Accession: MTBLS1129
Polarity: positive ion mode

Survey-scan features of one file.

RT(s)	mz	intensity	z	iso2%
250	627.863	3.0e4	-	-
250	534.763	3.0e4	-	-
250	615.202	2.7e4	-	-
250	534.615	2.7e4	-	-
250	925.072	2.7e4	2	-
250	535.611	2.6e4	-	-
250	628.863	2.3e4	-	-
250	731.652	2.3e4	-	-
250	746.839	2.2e4	-	-
250	739.432	2.2e4	-	-
250	632.715	5.8e4	1	-
250	630.074	5.7e4	-	-
250	622.724	5.6e4	-	-
250	627.570	5.3e4	1	-
250	635.388	5.3e4	-	-
250	754.063	4.5e4	-	-
250	925.324	4.5e4	2	-
250	754.657	4.5e4	-	-
250	631.576	4.5e4	-	-
250	936.330	3.9e4	2	-
250	632.882	3.6e4	-	-
250	752.466	3.6e4	-	-
250	543.770	3.5e4	-	-
250	623.389	3.5e4	-	-
250	937.814	3.5e4	-	-
250	619.206	3.5e4	2	-
250	537.757	3.4e4	-	-
250	538.612	3.4e4	-	-
250	627.390	3.4e4	3	-
250	625.713	3.2e4	2	-
250	626.362	3.0e4	-	-
250	538.329	3.0e4	-	-
250	541.767	3.0e4	-	-
250	636.366	2.7e4	-	-
250	621.568	2.0e4	-	-
250	634.727	5.1e4	-	-
250	549.922	5.1e4	1	-
250	543.482	5.1e4	-	-
250	556.060	5.0e4	-	-
250	754.855	4.7e4	-	-
250	550.340	4.6e4	-	-
250	947.590	4.5e4	-	-
250	634.894	4.2e4	-	-
250	635.077	4.1e4	-	-
250	947.340	4.0e4	-	-
250	936.575	3.8e4	1	-
250	635.220	3.8e4	3	-
250	553.776	3.8e4	-	-
250	543.626	3.8e4	-	-
250	761.880	3.4e4	-	-
250	544.333	3.3e4	-	-
250	549.076	2.9e4	-	-
250	761.278	2.5e4	-	-
250	639.872	2.4e4	-	-
250	642.374	2.3e4	-	-
251	761.676	5.7e4	-	-
251	556.912	5.7e4	-	-
251	762.468	5.7e4	-	-
251	549.777	5.4e4	-	-
251	771.475	5.3e4	-	-
251	550.489	5.3e4	-	-
251	639.558	5.1e4	-	-
251	646.897	5.0e4	-	-
251	550.623	5.0e4	-	-
251	642.231	4.9e4	2	-
251	637.907	4.8e4	-	-
251	640.219	4.8e4	-	-
251	770.280	4.5e4	-	-
251	555.927	4.4e4	-	-
251	557.472	4.3e4	-	-
251	557.056	3.9e4	-	-
251	649.744	3.9e4	-	-
251	556.352	3.8e4	-	-
251	771.680	3.8e4	-	-
251	763.659	3.7e4	-	-
251	639.727	3.7e4	-	-
251	637.402	3.6e4	-	-
251	641.227	3.5e4	-	-
251	772.467	3.5e4	-	-
251	958.342	3.4e4	-	-
251	948.577	3.2e4	-	-
251	959.832	2.9e4	-	-
251	648.378	2.9e4	2	-
251	648.730	2.8e4	-	-
251	559.473	2.8e4	-	-
251	754.463	2.7e4	-	-
251	959.585	2.7e4	-	-
251	552.927	2.5e4	-	-
251	556.471	2.4e4	-	-
251	562.499	5.8e4	-	-
251	563.206	5.6e4	-	-
251	771.275	5.4e4	-	-
251	761.472	5.3e4	-	-
251	562.640	5.2e4	-	-
251	780.283	5.1e4	-	-
251	780.078	4.9e4	-	-
251	779.288	4.8e4	-	-
251	556.207	4.8e4	-	-
251	647.224	4.7e4	-	-
251	557.619	4.7e4	-	-
251	563.061	4.7e4	-	-
251	770.483	4.7e4	-	-
251	642.078	4.5e4	-	-
251	556.630	4.5e4	-	-
251	653.584	4.5e4	-	-
251	650.234	4.4e4	-	-
251	649.583	4.4e4	-	-
251	654.728	4.2e4	1	81
251	652.083	4.1e4	3	-
251	780.475	4.0e4	-	-
251	562.780	4.0e4	-	-
251	779.089	3.9e4	-	-
251	643.725	3.8e4	-	-
251	656.908	3.7e4	-	-
251	771.076	3.7e4	-	-
251	561.789	3.6e4	-	-
251	642.896	3.4e4	-	-
251	958.595	3.3e4	-	-
251	562.207	3.3e4	-	-
251	969.599	3.2e4	-	-
251	560.627	3.2e4	-	-
251	772.267	3.2e4	-	-
251	651.234	3.1e4	-	-
251	647.378	3.0e4	-	-
251	779.489	3.0e4	-	-
251	561.640	3.0e4	-	-
251	779.882	2.8e4	-	-
251	664.093	2.8e4	-	-
251	970.841	2.8e4	-	-
251	554.470	2.8e4	-	-
251	781.071	2.8e4	-	-
251	970.588	2.7e4	-	-
251	560.471	2.7e4	-	-
251	649.878	2.6e4	2	-
251	647.556	2.6e4	-	-
251	772.069	2.5e4	-	-
251	969.849	2.4e4	-	-
251	653.733	5.4e4	3	-
251	569.353	5.4e4	-	-
251	569.491	5.0e4	-	-
251	569.635	4.7e4	-	-
251	788.094	4.5e4	-	-
251	563.770	4.4e4	-	-
251	661.408	4.4e4	-	-
251	563.916	4.3e4	-	-
251	570.060	4.2e4	-	-
251	789.085	4.2e4	-	-
251	563.624	4.2e4	-	-
251	659.913	4.0e4	3	-
251	788.880	3.8e4	-	-
251	567.936	3.8e4	-	-
251	568.084	3.6e4	-	-
251	657.731	3.6e4	-	-
251	566.206	3.4e4	-	-
251	559.777	3.3e4	-	-
251	787.894	3.2e4	-	-
251	564.626	2.9e4	-	-
251	781.272	2.8e4	-	-
251	571.938	2.8e4	-	-
251	980.610	2.8e4	-	-
251	788.294	2.7e4	-	-
251	561.935	2.6e4	-	-
251	570.202	2.5e4	-	-
251	565.780	2.5e4	-	-
251	657.088	2.3e4	-	-
251	981.848	2.3e4	-	-
251	664.737	2.3e4	2	-
251	662.385	2.0e4	-	-
252	667.915	5.8e4	2	-
252	568.932	5.5e4	-	-
252	575.074	5.1e4	-	-
252	574.787	4.3e4	-	-
252	666.921	4.1e4	3	-
252	797.893	4.1e4	-	-
252	797.688	3.8e4	-	-
252	796.902	3.8e4	-	-
252	576.483	3.7e4	-	-
252	581.091	3.7e4	-	-
252	575.217	3.5e4	-	-
252	796.697	3.4e4	-	-
252	575.498	3.4e4	-	-
252	568.504	3.4e4	-	-
252	569.782	3.4e4	-	-
252	569.207	3.3e4	-	-
252	789.282	3.2e4	-	-
252	664.249	3.1e4	-	-
252	576.352	3.0e4	-	-
252	797.493	2.7e4	-	-
252	576.632	2.7e4	-	-
252	797.097	2.6e4	-	-
252	798.089	2.6e4	-	-
252	991.611	2.5e4	-	-
252	666.751	2.5e4	-	-
252	657.381	2.5e4	-	-
252	798.679	2.5e4	-	-
252	992.602	2.4e4	-	-
252	578.635	2.2e4	-	-
252	574.086	2.0e4	-	-
252	991.865	1.8e4	-	-
252	579.331	1.8e4	-	-
252	578.092	1.7e4	-	-
252	674.101	1.7e4	-	-
252	585.485	1.6e4	-	-
252	577.940	1.5e4	-	-
252	583.332	1.4e4	-	-
252	581.221	5.4e4	-	-
252	581.930	4.9e4	-	-
252	582.074	4.8e4	-	-
252	674.263	4.3e4	3	-
252	581.787	4.2e4	-	-
252	674.426	4.2e4	2	-
252	582.635	4.1e4	-	-
252	668.579	4.0e4	3	-
252	681.765	3.8e4	-	-
252	578.787	3.7e4	-	-
252	675.911	3.5e4	3	-
252	582.215	3.4e4	-	-
252	806.696	3.4e4	-	-
252	580.799	3.1e4	-	-
252	806.494	3.0e4	-	-
252	579.484	2.9e4	-	-
252	576.206	2.9e4	-	-
252	587.948	2.7e4	-	-
252	572.784	2.7e4	-	-
252	675.600	2.6e4	-	-
252	568.230	2.5e4	-	-
252	585.219	2.5e4	-	-
252	580.510	2.3e4	-	-
252	578.484	2.3e4	-	-
252	992.857	2.2e4	-	-
252	584.944	2.1e4	-	-
252	805.903	2.0e4	-	-
252	815.701	1.9e4	-	-
252	583.485	1.9e4	-	-
252	683.581	1.9e4	-	-
252	678.921	1.9e4	-	-
252	671.583	1.7e4	-	-
252	679.750	1.7e4	-	-
252	814.710	1.7e4	-	-
252	676.893	1.7e4	-	-
252	587.512	5.8e4	-	-
252	581.365	4.9e4	-	-
252	594.510	4.7e4	-	-
252	587.800	4.7e4	-	-
252	593.943	4.7e4	-	-
252	682.424	4.5e4	3	-
252	683.252	4.2e4	-	-
252	588.219	4.0e4	-	-
252	682.255	3.8e4	3	-
252	581.509	3.6e4	-	-
252	586.799	3.4e4	-	-
252	586.950	3.4e4	-	-
252	681.602	3.3e4	2	-
252	593.098	3.3e4	-	-
252	676.079	3.2e4	-	-
252	580.654	3.2e4	-	-
252	689.108	3.2e4	-	-
252	593.655	3.1e4	-	-
252	587.094	2.9e4	-	-
252	593.248	2.8e4	-	-
252	815.501	2.7e4	-	-
252	590.802	2.7e4	-	-
252	589.072	2.7e4	-	-
252	580.943	2.7e4	-	-
252	805.505	2.6e4	-	-
252	815.302	2.6e4	-	-
252	590.949	2.6e4	-	-
252	591.648	2.5e4	-	-
252	676.741	2.3e4	-	-
252	814.510	2.3e4	-	-
252	814.310	2.3e4	-	-
252	590.643	2.3e4	-	-
252	588.796	2.2e4	-	-
252	591.492	2.2e4	-	-
252	584.793	2.1e4	-	-
252	690.260	1.9e4	-	-
252	595.645	1.9e4	-	-
252	598.347	1.8e4	-	-
252	815.104	1.6e4	-	-
253	587.655	5.5e4	-	-
253	593.801	5.1e4	-	-
253	594.650	4.7e4	-	-
253	600.229	4.3e4	-	-
253	689.926	4.1e4	2	-
253	594.796	3.9e4	-	-
253	594.359	3.2e4	-	-
253	600.653	3.2e4	-	-
253	690.756	3.0e4	-	-
253	597.647	3.0e4	1	-
253	587.367	2.7e4	-	-
253	690.105	2.7e4	-	-
253	696.436	2.5e4	2	-
253	600.515	2.5e4	-	-
253	599.525	2.4e4	-	-
253	606.807	2.4e4	-	-
253	696.275	2.3e4	3	-
253	824.107	2.2e4	-	-
253	688.932	2.1e4	-	-
253	824.300	2.1e4	-	-
253	599.809	2.0e4	-	-
253	595.490	2.0e4	-	-
253	824.504	2.0e4	-	-
253	597.952	1.9e4	-	-
253	825.103	1.8e4	-	-
253	697.758	1.8e4	3	-
253	832.128	1.8e4	-	-
253	592.953	1.8e4	-	-
253	833.317	1.7e4	-	-
253	589.638	1.6e4	-	-
253	603.497	1.5e4	-	-
253	604.500	1.5e4	-	-
253	694.262	1.4e4	-	-
253	604.349	1.3e4	-	-
253	832.319	1.3e4	-	-
253	687.749	1.2e4	-	-
253	600.802	4.8e4	-	-
253	600.101	4.2e4	-	-
253	600.943	4.2e4	-	-
253	607.088	3.8e4	-	-
253	697.269	3.8e4	1	-
253	599.950	3.6e4	-	-
253	600.372	3.5e4	-	-
253	697.094	3.2e4	3	-
253	601.500	2.6e4	-	-
253	690.585	2.3e4	-	-
253	601.224	1.9e4	-	-
253	601.793	1.8e4	-	-
253	613.110	1.8e4	-	-
253	832.914	1.8e4	-	-
253	705.431	1.7e4	-	-
253	841.918	1.7e4	-	-
253	705.596	1.6e4	-	-
253	609.653	1.5e4	-	-
253	603.806	1.5e4	-	-
253	831.920	1.5e4	-	-
253	841.713	1.4e4	-	-
253	834.096	1.2e4	-	-
253	840.725	1.2e4	-	-
253	606.524	3.7e4	-	-
253	606.666	3.6e4	-	-
253	607.229	3.4e4	-	-
253	612.665	3.4e4	-	-
253	606.375	3.2e4	-	-
253	613.519	2.9e4	-	-
253	605.811	2.9e4	-	-
253	612.110	2.6e4	-	-
253	612.961	2.5e4	-	-
253	703.779	2.5e4	-	-
253	704.771	2.4e4	2	-
253	607.803	2.4e4	-	-
253	605.959	2.4e4	-	-
253	607.379	2.3e4	-	-
253	703.616	2.0e4	-	-
253	711.940	2.0e4	-	-
253	612.524	1.8e4	-	-
253	704.269	1.8e4	3	-
253	613.811	1.8e4	-	-
253	612.260	1.7e4	-	-
253	850.723	1.7e4	-	-
253	607.937	1.6e4	-	-
253	471.182	1.6e4	-	-
253	113.963	1.6e4	-	-
253	711.126	1.5e4	-	-
253	719.279	1.5e4	-	-
253	607.502	1.5e4	-	-
253	610.501	1.5e4	-	-
253	618.536	1.3e4	-	-
253	719.111	1.3e4	-	-
253	620.378	1.3e4	-	-
253	850.517	1.2e4	-	-
253	719.940	1.0e4	-	-
253	842.118	1.0e4	-	-
253	617.356	9.8e3	-	-
254	613.660	2.8e4	-	-
254	618.964	2.7e4	-	-
254	619.667	2.6e4	-	-
254	711.771	2.5e4	-	-
254	619.815	2.3e4	-	-
254	611.961	2.0e4	-	-
254	618.817	1.7e4	-	-
254	613.232	1.7e4	-	-
254	625.820	1.5e4	-	-
254	616.666	1.4e4	-	-
254	614.085	1.4e4	-	-
254	859.524	1.1e4	-	-
254	626.664	1.1e4	-	-
254	626.241	1.1e4	-	-
254	632.533	1.0e4	-	-
254	859.326	9.8e3	-	-
254	625.387	1.9e4	-	-
254	625.535	1.9e4	-	-
254	625.958	1.8e4	-	-
254	631.824	1.6e4	-	-
254	625.245	1.5e4	-	-
254	631.687	1.4e4	-	-
254	625.116	1.4e4	-	-
254	630.975	1.4e4	-	-
254	624.681	1.3e4	-	-
254	620.657	1.3e4	-	-
254	626.100	1.3e4	-	-
